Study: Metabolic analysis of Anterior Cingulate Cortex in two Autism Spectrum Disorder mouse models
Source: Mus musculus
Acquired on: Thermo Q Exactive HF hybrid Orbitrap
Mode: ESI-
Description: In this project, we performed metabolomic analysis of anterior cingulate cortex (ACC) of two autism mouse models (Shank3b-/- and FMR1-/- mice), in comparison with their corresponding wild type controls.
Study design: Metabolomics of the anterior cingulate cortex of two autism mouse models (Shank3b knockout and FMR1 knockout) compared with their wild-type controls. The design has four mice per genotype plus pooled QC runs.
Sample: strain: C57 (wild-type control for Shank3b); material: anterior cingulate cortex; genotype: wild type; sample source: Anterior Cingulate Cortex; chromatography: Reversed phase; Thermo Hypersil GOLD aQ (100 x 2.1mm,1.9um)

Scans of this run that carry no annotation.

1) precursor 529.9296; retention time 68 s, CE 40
(65.748 999)  (68.580 817)  (77.688 932)  (101.024 762)  (161.777 831)  (224.940 821)

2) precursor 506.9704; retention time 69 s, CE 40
(78.959 999)  (96.970 817)  (202.037 798)  (311.097 932)  (432.379 878)

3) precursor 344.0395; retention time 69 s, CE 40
(78.959 999)  (88.040 219)  (122.128 101)  (148.895 132)  (168.921 169)  (174.041 571)  (175.045 136)  (190.961 113)  (202.948 120)  (209.861 135)  (226.828 110)  (240.905 582)  (264.920 315)  (271.216 118)  (282.930 605)  (302.278 174)  (302.312 128)  (303.724 103)

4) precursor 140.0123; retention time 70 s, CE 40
(78.959 999)

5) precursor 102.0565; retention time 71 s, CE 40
(84.046 18)  (102.056 999)

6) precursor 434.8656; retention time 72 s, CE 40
(63.945 65)  (78.959 846)  (79.958 75)  (96.970 206)  (124.008 999)  (154.013 78)  (168.028 127)  (173.967 138)  (189.868 75)  (259.880 56)  (259.912 53)  (287.989 153)  (314.798 64)  (361.004 85)  (416.973 94)

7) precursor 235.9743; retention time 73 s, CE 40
(59.014 999)  (79.958 87)  (124.008 855)  (154.013 128)  (191.985 83)  (235.974 54)

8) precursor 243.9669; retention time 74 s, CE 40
(78.959 53)  (79.958 111)  (96.970 42)  (124.008 999)  (168.029 46)

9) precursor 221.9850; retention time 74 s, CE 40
(59.014 41)  (78.959 416)  (79.958 168)  (96.970 286)  (124.008 999)  (140.012 169)

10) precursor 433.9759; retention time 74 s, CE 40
(79.958 70)  (124.008 999)  (271.005 207)

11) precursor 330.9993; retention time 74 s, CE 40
(59.014 40)  (79.958 97)  (124.008 999)  (145.063 42)  (146.046 44)  (168.028 79)

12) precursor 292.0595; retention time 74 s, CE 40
(79.958 97)  (124.008 999)  (145.062 77)

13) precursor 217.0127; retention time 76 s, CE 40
(89.025 999)

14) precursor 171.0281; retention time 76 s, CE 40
(89.025 999)

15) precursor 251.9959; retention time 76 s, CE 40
(79.958 110)  (89.025 65)  (124.008 999)  (154.013 74)

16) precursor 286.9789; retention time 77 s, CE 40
(79.958 123)  (124.008 999)

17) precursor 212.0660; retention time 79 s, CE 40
(88.041 999)  (130.063 244)

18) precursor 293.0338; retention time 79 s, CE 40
(79.958 103)  (88.041 146)  (124.008 999)  (130.063 51)

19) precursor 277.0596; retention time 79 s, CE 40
(79.958 92)  (88.041 76)  (124.008 999)

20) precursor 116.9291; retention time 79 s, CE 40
(99.926 328)  (116.929 999)

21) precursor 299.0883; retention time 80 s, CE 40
(88.041 999)  (130.063 372)

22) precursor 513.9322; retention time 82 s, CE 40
(59.014 999)  (71.007 45)  (141.017 326)  (191.984 108)  (235.974 677)  (317.978 130)

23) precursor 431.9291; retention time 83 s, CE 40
(59.014 999)  (156.992 74)  (159.891 58)  (235.974 848)

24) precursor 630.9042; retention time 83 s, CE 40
(59.014 999)  (98.959 59)  (141.017 961)  (156.992 242)  (211.093 59)  (238.994 121)  (302.284 114)  (302.319 74)  (336.972 78)  (401.002 69)

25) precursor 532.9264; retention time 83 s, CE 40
(59.014 999)  (85.915 42)  (88.041 47)  (141.017 871)  (156.992 196)  (236.975 49)  (238.996 131)

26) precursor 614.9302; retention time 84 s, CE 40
(59.014 859)  (141.017 999)  (156.991 96)  (223.020 169)  (238.995 104)  (302.283 88)  (320.997 60)  (379.832 41)  (497.970 46)  (552.605 45)

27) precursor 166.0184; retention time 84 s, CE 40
(79.958 420)  (80.965 79)  (102.056 50)  (106.981 170)  (124.007 60)  (124.016 74)  (166.018 999)

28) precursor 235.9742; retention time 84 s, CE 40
(59.014 999)  (191.985 89)  (235.974 58)

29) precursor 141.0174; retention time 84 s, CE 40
(59.014 999)

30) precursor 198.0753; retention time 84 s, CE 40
(116.072 999)

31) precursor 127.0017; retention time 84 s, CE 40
(59.014 999)  (93.649 74)  (95.684 69)

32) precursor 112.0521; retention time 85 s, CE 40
(110.036 9)  (112.052 999)

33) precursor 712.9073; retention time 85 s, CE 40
(59.014 999)  (62.048 67)  (112.083 94)  (141.018 971)  (223.021 77)  (238.995 138)  (302.300 98)  (320.999 196)  (346.113 72)  (519.176 71)  (542.466 67)  (555.418 75)  (647.166 73)  (701.653 96)

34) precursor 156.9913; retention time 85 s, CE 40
(59.014 999)

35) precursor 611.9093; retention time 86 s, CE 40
(59.014 999)  (141.017 267)  (160.916 143)  (175.882 153)  (235.975 717)  (285.752 187)  (302.292 317)  (335.900 171)  (403.685 191)  (424.273 204)  (436.151 215)

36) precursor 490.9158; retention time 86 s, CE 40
(57.018 128)  (59.014 999)  (88.952 125)  (122.999 155)  (141.018 311)  (156.991 494)  (302.280 291)

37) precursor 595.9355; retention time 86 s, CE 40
(56.029 203)  (59.014 999)  (141.017 396)  (143.940 246)  (235.974 723)  (305.006 278)  (317.976 272)  (358.010 296)  (508.757 282)  (527.810 291)

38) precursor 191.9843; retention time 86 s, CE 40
(59.014 999)  (107.927 67)

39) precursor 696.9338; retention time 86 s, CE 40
(59.014 839)  (101.054 96)  (141.017 999)  (223.022 138)  (276.992 93)  (305.022 123)  (307.024 97)  (541.884 130)

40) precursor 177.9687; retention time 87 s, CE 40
(59.014 999)  (78.959 60)  (80.965 49)  (96.970 117)

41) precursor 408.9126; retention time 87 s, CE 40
(50.972 224)  (59.014 999)  (64.005 181)  (156.992 508)  (168.921 200)  (212.912 266)  (302.287 731)

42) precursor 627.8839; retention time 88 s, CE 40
(59.014 700)  (235.974 489)  (295.104 247)  (302.294 999)  (311.108 266)  (457.922 310)  (622.475 284)

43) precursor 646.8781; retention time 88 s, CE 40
(59.014 999)  (148.838 356)  (156.992 967)  (161.996 459)  (209.753 323)  (315.327 339)

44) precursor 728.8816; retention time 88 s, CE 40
(59.014 999)  (109.128 279)  (137.925 333)  (141.018 735)  (149.144 346)  (156.991 292)  (178.941 280)  (208.956 309)  (302.279 500)  (302.312 386)

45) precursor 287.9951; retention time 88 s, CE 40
(59.014 999)  (60.063 114)  (252.345 117)

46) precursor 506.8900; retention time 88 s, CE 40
(59.014 672)  (156.991 527)  (200.076 362)  (302.272 861)  (302.307 999)

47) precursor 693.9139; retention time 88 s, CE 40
(59.014 898)  (117.012 284)  (141.017 351)  (166.214 333)  (235.974 471)  (254.270 303)  (302.286 999)  (489.581 289)

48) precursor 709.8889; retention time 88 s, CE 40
(59.014 999)  (128.967 273)  (375.888 331)  (567.674 308)

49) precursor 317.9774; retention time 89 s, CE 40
(59.014 999)  (141.018 56)  (191.984 90)  (235.974 519)

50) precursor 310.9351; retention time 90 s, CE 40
(51.943 233)  (59.014 999)  (78.959 331)  (130.954 309)  (209.252 286)  (244.744 267)

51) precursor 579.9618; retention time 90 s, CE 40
(50.980 384)  (59.014 633)  (77.046 340)  (88.034 340)  (137.981 393)  (185.785 373)  (193.821 371)  (302.299 999)  (303.872 382)

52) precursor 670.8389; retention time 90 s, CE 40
(57.901 502)  (59.014 999)  (141.018 619)  (149.142 463)  (202.986 509)  (272.814 456)  (376.909 608)

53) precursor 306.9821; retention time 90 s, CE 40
(59.014 695)  (206.912 342)  (209.047 440)  (302.289 999)

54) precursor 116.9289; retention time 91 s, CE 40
(99.926 345)  (100.926 36)  (116.929 999)

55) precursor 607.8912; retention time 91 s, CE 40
(59.014 907)  (101.856 322)  (112.071 347)  (234.976 568)  (276.725 301)  (302.283 999)

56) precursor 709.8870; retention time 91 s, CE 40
(59.014 999)  (62.054 568)  (67.890 558)  (80.974 578)  (128.868 628)  (141.018 784)  (297.318 633)  (302.281 720)  (333.230 601)  (445.747 696)  (563.071 741)

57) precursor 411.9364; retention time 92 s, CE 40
(57.027 162)  (59.014 999)  (73.079 153)  (91.932 182)  (234.977 240)  (235.974 579)

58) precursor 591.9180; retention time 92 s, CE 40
(59.014 999)  (224.922 719)  (401.174 608)  (505.241 615)  (556.068 802)

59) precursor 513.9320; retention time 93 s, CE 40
(59.014 999)  (77.043 95)  (124.869 91)  (141.017 375)  (235.974 922)  (317.979 135)

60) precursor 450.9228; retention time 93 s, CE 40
(59.014 999)  (112.988 420)  (145.015 737)  (156.991 674)  (166.933 317)  (216.030 358)  (299.034 345)

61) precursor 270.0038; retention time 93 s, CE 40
(154.002 594)  (169.077 646)  (197.903 632)  (223.997 999)  (270.004 999)

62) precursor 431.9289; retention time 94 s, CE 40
(59.014 999)  (92.885 72)  (115.081 63)  (147.107 76)  (191.984 98)  (235.974 795)  (408.813 68)

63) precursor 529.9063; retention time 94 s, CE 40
(59.014 999)  (86.071 160)  (91.066 192)  (163.191 185)  (208.875 214)  (231.770 195)  (235.972 877)  (302.279 396)  (335.129 214)  (444.191 184)  (500.457 190)

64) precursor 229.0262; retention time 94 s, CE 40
(109.059 79)  (135.074 86)  (145.099 99)  (167.930 100)  (172.951 86)  (229.025 999)

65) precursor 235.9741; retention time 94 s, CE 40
(59.014 999)  (191.984 81)  (235.974 46)

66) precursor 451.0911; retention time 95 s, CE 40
(59.014 547)  (112.989 226)  (145.015 268)  (167.805 218)  (277.179 274)  (302.284 370)  (373.850 222)  (451.090 999)

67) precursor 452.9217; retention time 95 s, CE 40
(59.014 999)  (75.533 464)  (101.148 515)  (198.845 492)  (433.125 392)

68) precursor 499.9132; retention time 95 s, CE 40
(59.014 999)  (72.899 575)  (129.911 879)  (278.163 621)  (369.922 602)  (422.105 668)

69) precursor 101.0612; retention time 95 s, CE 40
(99.926 863)  (100.926 256)  (100.934 274)  (101.024 44)  (101.061 999)

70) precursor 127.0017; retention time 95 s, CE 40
(57.008 290)  (59.014 999)  (61.049 292)  (89.037 333)  (102.894 251)

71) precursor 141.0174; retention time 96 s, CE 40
(59.014 999)

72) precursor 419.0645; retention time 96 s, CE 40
(59.014 999)  (111.002 336)  (112.940 354)  (287.880 368)  (302.286 447)  (419.065 944)

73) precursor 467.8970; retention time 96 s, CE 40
(59.056 438)  (167.930 999)  (229.931 958)  (302.299 953)

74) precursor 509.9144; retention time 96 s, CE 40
(53.982 418)  (59.014 522)  (72.103 353)  (302.291 999)  (412.799 420)
